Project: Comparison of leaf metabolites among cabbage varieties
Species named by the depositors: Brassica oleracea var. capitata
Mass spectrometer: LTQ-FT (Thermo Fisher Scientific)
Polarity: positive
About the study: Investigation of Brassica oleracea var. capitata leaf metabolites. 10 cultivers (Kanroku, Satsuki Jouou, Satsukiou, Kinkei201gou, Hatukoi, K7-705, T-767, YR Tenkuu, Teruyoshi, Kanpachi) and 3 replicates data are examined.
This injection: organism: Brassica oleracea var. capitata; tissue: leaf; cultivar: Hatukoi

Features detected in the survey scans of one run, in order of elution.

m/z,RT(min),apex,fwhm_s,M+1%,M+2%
1023.779,53.42,7.9e3,8,-,-
1085.694,53.44,1.0e4,8,-,-
235.165,53.47,1.3e4,110,-,-
1089.519,53.47,1.0e4,16,-,-
1019.750,53.47,9.9e3,18,-,-
266.233,53.50,1.3e4,18,-,-
810.437,53.50,9.3e3,53,-,-
1124.721,53.53,4.9e4,8,-,-
493.117,53.53,4.0e4,114,-,-
924.272,53.53,1.7e4,24,-,-
723.437,53.53,1.2e4,37,-,-
1152.652,53.53,1.1e4,29,-,-
1101.614,53.53,8.8e3,21,-,-
919.655,53.53,8.4e3,32,-,-
703.214,53.53,8.2e3,17,-,-
1296.775,53.53,8.0e3,63,-,-
1369.383,53.56,1.3e4,72,-,-
872.602,53.56,9.6e3,15,-,-
872.555,53.56,8.9e3,17,-,-
810.900,53.59,2.2e4,60,-,-
378.018,53.59,1.0e4,13,-,-
726.330,53.59,9.8e3,13,-,-
309.997,53.61,2.6e4,30,26,-
729.527,53.61,2.4e4,76,-,-
469.353,53.61,2.3e4,35,-,-
617.420,53.61,1.6e4,15,-,-
1442.406,53.61,1.3e4,13,-,-
470.357,53.61,1.3e4,37,-,-
712.500,53.61,1.2e4,41,-,-
1101.632,53.61,1.2e4,10,-,-
1318.759,53.61,1.0e4,10,-,-
925.271,53.61,9.1e3,10,-,-
308.000,53.64,3.2e4,13,-,-
730.539,53.64,1.3e4,60,-,-
599.385,53.64,1.0e4,15,-,-
1384.396,53.64,7.2e3,28,-,-
703.511,53.67,3.2e4,99,-,-
1126.619,53.67,9.1e3,25,-,-
382.029,53.70,3.3e4,20,-,-
1088.522,53.70,1.2e4,58,70,-
539.620,53.70,1.2e4,12,-,-
494.121,53.70,1.1e4,13,-,-
758.571,53.70,7.5e3,7,-,-
727.330,53.70,7.0e3,68,-,-
704.523,53.73,3.1e4,51,49,-
818.413,53.73,1.3e4,29,-,-
1317.755,53.73,9.9e3,34,-,-
615.404,53.73,7.2e3,12,-,-
1139.620,53.75,1.4e4,13,-,-
872.527,53.75,1.1e4,128,-,-
988.652,53.75,8.7e3,18,-,-
1141.579,53.75,7.7e3,29,-,-
1153.155,53.78,1.6e4,32,-,-
1060.512,53.78,1.3e4,65,-,-
1368.386,53.78,1.3e4,17,-,-
1220.784,53.78,9.2e3,15,-,-
810.958,53.78,7.1e3,10,-,-
874.584,53.81,1.1e4,29,-,-
777.233,53.81,7.9e3,27,-,-
430.371,53.84,9.5e3,34,-,-
379.046,53.84,8.8e3,27,-,-
871.620,53.84,7.2e3,55,-,-
628.500,53.87,1.4e4,25,-,-
376.021,53.89,1.5e4,10,-,-
497.111,53.89,1.1e4,22,-,-
610.296,53.89,8.2e3,27,-,-
237.187,53.89,8.1e3,80,-,-
1444.401,53.89,7.9e3,19,-,-
378.018,53.92,1.3e4,8,-,-
540.947,53.95,2.7e4,55,-,-
1295.768,53.95,1.4e4,127,-,-
726.325,53.95,8.0e3,38,-,-
539.620,53.98,1.1e4,42,-,-
377.046,54.01,9.3e3,20,-,-
309.997,54.03,2.6e4,17,-,-
825.547,54.03,9.1e3,15,-,-
269.809,54.03,8.3e3,12,-,-
1218.777,54.06,1.8e4,41,89,-
574.490,54.06,8.8e3,32,-,-
573.488,54.09,1.1e4,56,-,-
352.259,54.09,1.1e4,17,-,-
1061.517,54.09,1.0e4,12,-,-
496.421,54.09,7.8e3,28,-,-
469.354,54.12,2.2e4,43,-,-
308.000,54.15,3.3e4,16,-,-
771.502,54.15,2.1e4,36,-,-
1357.795,54.15,1.7e4,26,-,-
540.447,54.15,1.3e4,39,-,-
266.232,54.15,1.2e4,49,-,-
1114.729,54.15,8.7e3,19,-,-
810.436,54.15,8.4e3,55,-,-
575.503,54.15,7.7e3,43,-,-
804.578,54.15,7.2e3,21,-,-
587.467,54.18,4.1e4,24,45,-
802.560,54.18,2.3e4,117,-,-
376.022,54.18,1.4e4,28,-,-
766.509,54.18,1.4e4,28,-,-
1062.508,54.18,1.3e4,97,80,-
1118.651,54.18,1.2e4,99,-,-
767.513,54.18,1.1e4,17,-,-
600.413,54.18,1.1e4,16,-,-
780.564,54.18,1.0e4,17,-,-
1126.549,54.18,9.2e3,23,-,-
998.289,54.21,1.2e4,12,-,-
1124.798,54.21,7.8e3,36,-,-
1124.721,54.24,4.1e4,17,-,-
749.521,54.24,1.4e4,21,-,-
235.174,54.24,1.2e4,16,-,-
716.567,54.24,1.0e4,23,-,-
871.524,54.27,1.9e4,117,-,-
772.506,54.27,1.0e4,24,-,-
1101.768,54.27,7.6e3,41,-,-
1134.746,54.29,1.2e4,44,-,-
826.560,54.29,9.3e3,43,-,-
1185.177,54.33,1.2e4,14,-,-
1139.695,54.33,8.9e3,16,-,-
630.192,54.33,7.6e3,11,-,-
311.994,54.33,7.6e3,9,-,-
282.279,54.35,2.7e4,11,-,-
730.538,54.35,1.1e4,12,-,-
1115.732,54.35,8.1e3,16,-,-
1123.826,54.35,7.4e3,21,-,-
282.279,54.41,3.1e4,9,-,-
828.576,54.41,1.5e4,61,-,-
1104.706,54.41,7.9e3,24,-,-
926.586,54.44,1.5e4,19,-,-
1118.765,54.44,8.7e3,60,-,-
470.357,54.47,1.2e4,67,-,-
223.524,54.47,1.0e4,37,-,-
874.584,54.47,1.0e4,32,-,-
309.997,54.50,2.4e4,28,-,-
871.552,54.50,1.0e4,51,-,-
844.669,54.50,7.1e3,16,-,-
223.520,54.50,7.0e3,19,-,-
842.672,54.53,3.5e4,51,-,-
845.692,54.53,1.6e4,42,-,-
378.019,54.53,1.5e4,37,-,-
919.655,54.53,1.1e4,35,-,-
1125.546,54.53,9.9e3,33,-,-
539.628,54.56,1.2e4,31,-,-
1085.693,54.56,7.4e3,28,-,-
712.500,54.59,1.0e4,37,-,-
495.114,54.62,3.0e4,42,-,-
844.689,54.62,2.9e4,68,-,-
843.676,54.62,1.8e4,32,-,-
1118.653,54.62,1.4e4,41,-,-
235.174,54.62,1.2e4,30,-,-
1296.774,54.62,1.1e4,23,-,-
1371.380,54.62,1.1e4,27,-,-
1444.404,54.62,9.1e3,33,-,-
803.563,54.65,1.3e4,68,-,-
1121.732,54.65,1.1e4,49,-,-
452.395,54.65,1.0e4,7,-,-
1102.616,54.65,8.8e3,23,-,-
271.188,54.65,8.5e3,48,-,-
352.259,54.65,7.7e3,14,-,-
1114.727,54.68,1.1e4,44,-,-
1368.382,54.68,9.2e3,40,-,-
1065.638,54.68,8.2e3,37,-,-
738.507,54.68,7.9e3,44,-,-
1061.516,54.71,1.1e4,12,-,-
811.402,54.71,9.0e3,7,-,-
610.212,54.71,7.6e3,26,-,-
733.478,54.73,1.2e4,30,-,-
1139.585,54.73,1.0e4,16,-,-
777.234,54.73,8.7e3,33,-,-
609.293,54.76,2.2e4,21,-,-
726.378,54.79,9.7e3,25,-,-
612.208,54.79,9.6e3,13,-,-
496.117,54.79,8.3e3,18,-,-
925.272,54.79,7.6e3,44,-,-
574.491,54.79,7.5e3,14,-,-
309.997,54.82,2.4e4,9,-,-
1123.509,54.82,9.0e3,16,-,-
1124.798,54.82,8.4e3,16,-,-
780.533,54.85,1.4e4,18,75,-
730.539,54.85,9.6e3,18,-,-
1153.153,54.85,9.5e3,25,-,-
886.560,54.85,8.3e3,11,-,-
934.648,54.88,1.5e4,21,-,-
266.232,54.88,1.2e4,20,-,-
1370.384,54.88,9.0e3,20,-,-
1041.486,54.91,2.7e4,11,49,-
1271.726,54.91,1.4e4,7,-,-
1038.485,54.94,4.9e4,13,66,-
680.480,54.94,1.1e4,11,-,-
939.604,54.94,8.2e3,9,-,-
708.511,54.97,1.1e4,9,-,-
376.022,55.04,4.5e4,15,-,-
469.354,55.04,4.0e4,28,-,-
236.177,55.04,2.0e4,17,-,-
380.022,55.06,4.2e4,10,-,-
309.003,55.06,3.5e4,9,-,-
539.624,55.06,2.7e4,7,-,-
640.287,55.06,2.2e4,36,-,-
843.456,55.06,1.8e4,17,-,-
551.330,55.06,1.6e4,11,-,-
380.015,55.06,9.7e3,10,-,-
1080.555,55.09,4.5e4,16,-,-
811.901,55.09,3.4e4,13,-,-
579.270,55.09,2.4e4,26,-,-
1101.558,55.09,1.5e4,11,-,-
235.185,55.09,1.3e4,86,-,-
641.271,55.12,5.5e4,41,-,-
1114.553,55.12,5.3e4,26,138,-
810.454,55.12,4.2e4,16,-,-
1101.634,55.12,4.2e4,16,59,-
378.018,55.12,3.9e4,13,-,-
810.842,55.12,3.7e4,16,-,-
834.910,55.12,2.9e4,16,-,-
1495.768,55.12,2.1e4,50,-,-
1101.771,55.12,1.9e4,37,-,-
540.963,55.12,1.9e4,13,-,-
376.052,55.12,1.1e4,15,-,-
1361.829,55.12,7.8e3,19,-,-
235.174,55.14,2.2e4,20,-,-
810.325,55.14,1.4e4,14,82,-
1125.613,55.14,9.3e3,22,-,-
1361.163,55.14,9.0e3,11,-,-
379.046,55.14,8.0e3,9,-,-
1081.222,55.17,2.9e4,28,-,-
1080.889,55.20,4.3e4,16,-,-
811.440,55.20,3.0e4,21,-,-
1080.221,55.20,2.3e4,12,-,-
610.241,55.20,1.7e4,22,-,-
309.985,55.20,1.3e4,8,-,-
810.477,55.20,1.1e4,14,-,-
818.436,55.20,9.8e3,23,-,-
307.989,55.22,2.9e4,19,-,-
819.917,55.22,1.7e4,23,-,-
1103.638,55.22,8.6e3,22,-,-
819.417,55.25,4.2e4,53,-,-
265.953,55.25,4.0e4,11,-,-
608.274,55.25,2.4e4,35,-,-
313.992,55.25,2.2e4,28,-,-
811.877,55.25,2.0e4,38,-,-
267.950,55.27,4.0e4,8,-,-
818.370,55.30,1.8e4,31,-,-
310.994,55.30,1.6e4,34,-,-
810.286,55.30,7.5e3,8,-,-
1102.618,55.33,1.8e4,24,-,-
269.948,55.33,1.6e4,11,-,-
312.998,55.35,5.2e4,11,-,-
309.986,55.35,2.1e4,17,-,-
308.009,55.35,1.4e4,14,-,-
534.937,55.43,3.2e4,24,-,-
1362.766,55.43,2.8e4,18,-,-
812.921,55.43,1.6e4,26,-,-
821.407,55.43,1.6e4,11,-,-
541.616,55.43,1.4e4,12,-,-
819.399,55.43,1.1e4,12,-,-
265.949,55.43,1.1e4,24,-,-
611.311,55.43,8.4e3,21,-,-
306.980,55.45,1.5e4,23,-,-
223.522,55.45,1.1e4,27,-,-
1123.051,55.45,1.0e4,21,90,-
378.044,55.45,9.3e3,15,-,-
627.282,55.48,7.5e3,15,-,-
812.422,55.50,4.4e4,34,-,-
609.314,55.50,2.4e4,26,-,-
810.828,55.50,1.2e4,15,63,-
307.986,55.50,9.1e3,43,-,-
613.275,55.50,7.8e3,15,-,-
312.998,55.53,4.8e4,11,-,-
380.032,55.53,4.4e4,12,-,-
307.989,55.53,2.6e4,14,-,-
811.941,55.53,1.3e4,31,-,-
553.262,55.53,1.3e4,11,-,-
556.608,55.53,9.0e3,8,-,-
834.866,55.55,9.8e3,14,-,-
269.948,55.60,2.2e4,14,-,-
235.185,55.60,1.6e4,12,-,-
555.308,55.60,1.1e4,33,-,-
641.289,55.60,8.6e3,45,-,-
1103.639,55.60,6.9e3,27,-,-
311.988,55.63,3.3e4,35,-,-
535.272,55.63,3.0e4,18,-,-
818.397,55.63,3.0e4,12,-,-
818.872,55.63,2.2e4,8,-,-
810.754,55.63,1.0e4,15,-,-
625.247,55.63,9.0e3,21,-,-
812.379,55.63,8.5e3,20,-,-
312.997,55.70,2.8e4,9,-,-
312.998,55.73,5.1e4,23,-,-
541.282,55.73,4.5e4,11,-,-
307.989,55.73,3.0e4,8,-,-
313.992,55.73,2.7e4,17,-,-
540.940,55.73,2.1e4,8,-,-
811.341,55.73,2.0e4,29,-,-
497.747,55.73,1.7e4,27,-,-
310.007,55.73,1.7e4,20,-,-
611.301,55.73,1.1e4,49,-,-
1102.557,55.73,9.3e3,29,-,-
623.262,55.73,8.9e3,27,-,-
534.938,55.75,3.0e4,15,-,-
611.313,55.75,7.8e3,11,-,-
235.183,55.78,3.7e4,8,-,-
553.598,55.78,1.2e4,10,-,-
810.286,55.78,9.0e3,17,-,-
811.943,55.78,9.0e3,24,-,-
1360.713,55.78,9.0e3,23,-,-
265.956,55.78,8.8e3,11,-,-
267.949,55.80,2.2e4,14,-,-
311.987,55.80,2.1e4,8,-,-
834.392,55.80,1.7e4,26,-,-
535.605,55.80,1.0e4,12,-,-
540.928,55.80,9.3e3,6,-,-
269.948,55.83,2.4e4,18,-,-
810.840,55.85,4.5e4,24,-,-
834.410,55.85,3.6e4,56,47,-
311.999,55.85,3.1e4,15,-,-
611.278,55.85,2.5e4,17,-,-
609.221,55.85,2.0e4,15,-,-
1361.216,55.85,2.0e4,18,-,-
545.945,55.85,1.9e4,32,84,-
811.459,55.85,1.8e4,17,-,-
553.263,55.85,1.8e4,11,-,-
609.200,55.85,1.4e4,12,-,-
826.413,55.85,1.4e4,17,-,-
552.357,55.85,1.2e4,18,-,-
808.412,55.85,7.3e3,12,-,-
843.457,55.88,9.5e3,30,-,-
818.376,55.93,9.3e3,24,80,-
265.952,55.98,2.2e4,9,-,-
810.828,55.98,1.1e4,17,-,-
627.283,55.98,8.5e3,21,-,-
570.326,56.00,2.7e4,6,-,-
657.267,56.00,2.1e4,24,-,-
379.039,56.00,2.0e4,11,-,-
626.346,56.00,1.9e4,21,-,-
1124.724,56.00,1.9e4,67,-,-
309.986,56.00,1.7e4,14,-,-
306.980,56.00,1.5e4,6,-,-
829.392,56.00,1.5e4,21,-,-
267.945,56.00,1.3e4,8,-,-
1114.523,56.00,1.2e4,33,-,-
736.885,56.00,1.2e4,18,-,-
540.622,56.00,1.1e4,15,-,-
1218.520,56.06,7.9e3,17,-,-
307.989,56.11,1.5e4,12,-,-
376.033,56.16,1.8e4,12,-,-
540.596,56.16,1.1e4,26,-,-
265.952,56.21,1.6e4,14,-,-
555.308,56.21,8.6e3,9,-,-
310.007,56.21,8.2e3,10,-,-
1102.559,56.21,7.0e3,17,-,-
1123.720,56.23,1.9e4,36,-,-
810.477,56.23,1.0e4,21,103,-
1360.714,56.23,7.4e3,9,-,-
818.436,56.23,7.2e3,17,-,-
266.957,56.28,9.1e3,7,-,-
611.268,56.28,8.6e3,9,-,-
1114.522,56.28,7.9e3,7,-,-
625.288,56.28,7.1e3,21,-,-
1124.653,56.31,1.8e4,12,38,-
1361.215,56.31,8.0e3,9,-,-
810.339,56.33,4.8e4,14,-,-
269.948,56.33,2.1e4,27,-,-
609.229,56.33,2.0e4,6,-,-
309.986,56.33,1.8e4,14,-,-
835.413,56.33,1.6e4,14,-,-
1217.521,56.33,1.3e4,11,-,-
609.221,56.33,9.6e3,30,-,-
625.255,56.33,7.5e3,16,-,-
810.957,56.36,4.3e4,20,-,-
311.992,56.36,4.0e4,6,-,-
612.290,56.36,3.9e4,18,-,-
541.282,56.36,3.6e4,14,-,-
609.314,56.36,2.4e4,27,-,-
608.275,56.36,2.2e4,44,-,-
497.746,56.36,1.9e4,6,-,-
308.997,56.36,1.8e4,9,-,-
1495.769,56.36,1.8e4,22,-,-
1081.224,56.36,1.7e4,18,-,-
818.897,56.36,1.7e4,6,-,-
308.977,56.36,1.6e4,15,-,-
310.994,56.36,1.5e4,6,-,-
540.929,56.36,9.9e3,20,-,-
818.898,56.51,2.4e4,6,-,-
570.325,56.51,2.3e4,9,74,-
534.936,56.51,2.2e4,6,-,-
307.989,56.51,2.0e4,6,-,-
829.892,56.51,1.7e4,6,-,-
1102.619,56.51,1.7e4,12,-,-
811.458,56.51,1.6e4,6,-,-
265.956,56.51,1.5e4,32,-,-
267.953,56.51,1.3e4,24,-,-
308.977,56.51,1.3e4,9,-,-
609.326,56.51,1.0e4,14,-,-
611.277,56.51,9.4e3,8,-,-
1080.222,56.51,8.6e3,9,-,-
265.954,56.70,4.5e4,18,-,-
309.986,56.70,1.2e4,15,-,-
269.948,56.70,1.2e4,11,-,-
570.827,56.70,1.1e4,8,-,-
